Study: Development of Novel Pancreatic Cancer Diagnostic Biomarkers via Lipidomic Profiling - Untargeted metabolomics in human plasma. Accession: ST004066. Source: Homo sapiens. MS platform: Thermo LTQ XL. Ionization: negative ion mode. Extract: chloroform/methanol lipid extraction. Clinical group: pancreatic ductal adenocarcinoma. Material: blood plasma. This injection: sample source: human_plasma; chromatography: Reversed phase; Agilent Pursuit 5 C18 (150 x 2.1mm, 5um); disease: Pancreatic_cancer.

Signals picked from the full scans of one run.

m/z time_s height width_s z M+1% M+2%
213.0 676 2.6e4 68 - - -
682.6 681 2.6e4 5 - - -
201.1 682 5.3e4 12 - - -
327.3 683 2.5e4 47 - - -
243.2 688 5.2e4 70 - - -
215.2 688 4.5e4 20 - - -
215.2 694 4.2e4 9 - - -
201.1 695 5.5e4 12 - - -
293.2 695 2.5e4 78 - - -
201.1 697 5.2e4 55 - - -
215.2 697 4.4e4 9 - - -
213.0 703 2.5e4 13 - - -
670.6 718 4.1e4 11 - - -
105.0 728 2.5e4 43 - - -
119.9 728 2.1e4 12 - - -
238.9 733 2.8e4 40 - - -
213.0 733 2.4e4 54 - - -
130.0 735 6.9e4 50 - - -
139.0 735 3.3e4 59 - - -
243.2 749 4.2e4 8 - - -
215.2 749 4.0e4 40 - - -
201.1 753 6.1e4 22 - - -
215.2 753 4.9e4 7 - - -
285.2 754 4.2e4 151 - - -
243.2 759 5.0e4 43 - - -
299.3 759 3.7e4 151 - - -
159.1 759 3.6e4 126 - - -
257.2 762 5.1e4 155 - - -
215.2 762 4.4e4 10 - - -
293.2 762 2.4e4 65 - - -
341.3 763 2.2e4 8 - - -
229.2 769 6.4e4 152 - - -
173.1 769 9.5e4 375 - - -
215.2 769 4.3e4 9 - - -
271.2 769 4.1e4 151 - - -
187.1 769 4.1e4 54 - - -
313.3 769 3.1e4 144 - - -
327.3 769 2.5e4 34 - - -
684.6 791 1.1e5 16 1 42 27
694.6 791 5.0e4 15 - - -
711.6 791 3.3e4 11 - - -
187.1 795 4.1e4 30 - - -
213.0 807 2.7e4 29 - - -
170.9 807 2.6e4 11 - - -
313.3 808 2.6e4 87 - - -
187.1 814 5.7e4 25 - - -
201.1 814 5.2e4 255 - - -
138.0 814 2.8e4 241 - - -
147.0 814 2.5e4 25 - - -
159.1 815 3.5e4 82 - - -
187.1 824 5.8e4 14 - - -
227.0 833 2.4e4 12 - - -
187.1 846 5.4e4 6 - - -
243.2 847 3.7e4 11 - - -
187.1 864 5.2e4 24 - - -
187.1 877 5.1e4 12 - - -
187.1 884 4.1e4 4 - - -
159.1 890 2.5e4 9 - - -
213.0 903 2.7e4 135 - - -
187.1 903 5.1e4 130 - - -
243.2 903 4.1e4 65 - - -
313.3 903 2.4e4 13 - - -
316.9 913 2.1e4 9 - - -
313.3 921 2.5e4 20 - - -
243.2 933 4.1e4 12 - - -
227.0 933 2.4e4 24 - - -
243.2 939 3.5e4 6 - - -
243.2 954 3.4e4 9 - - -
243.2 958 3.5e4 7 - - -
313.3 1003 2.5e4 65 - - -
139.0 1020 4.7e4 42 - - -
119.9 1021 7.6e4 40 - - -
62.0 1021 2.6e4 19 - - -
147.0 1027 1.4e5 27 - - -
121.9 1027 2.8e4 21 - - -
94.9 1038 3.3e4 25 - - -
92.9 1039 3.1e4 21 - - -
187.1 1040 3.1e4 19 - - -
229.0 1042 3.9e4 22 - - -
105.0 1048 9.0e4 15 - - -
181.0 1048 3.4e5 10 - - -
249.0 1048 3.1e5 9 - - -
238.9 1048 1.5e5 13 - - -
295.0 1048 1.4e5 8 - - -
316.9 1048 1.3e5 8 - - -
310.9 1048 1.2e5 13 - - -
306.9 1048 9.7e4 10 - - -
170.9 1048 9.4e4 14 - - -
362.9 1048 9.0e4 5 - - -
227.0 1051 2.8e5 10 - - -
216.9 1052 1.3e5 11 - - -
159.0 1053 4.8e5 9 - - -
273.0 1053 9.9e4 4 - - -
161.0 1053 7.5e4 4 - - -
148.9 1053 1.7e5 8 - - -
288.9 1053 1.7e5 6 - - -
304.9 1054 1.0e5 6 - - -
278.9 1054 9.7e4 4 - - -
150.9 1054 6.8e4 5 - - -
191.9 1055 8.3e4 15 - - -
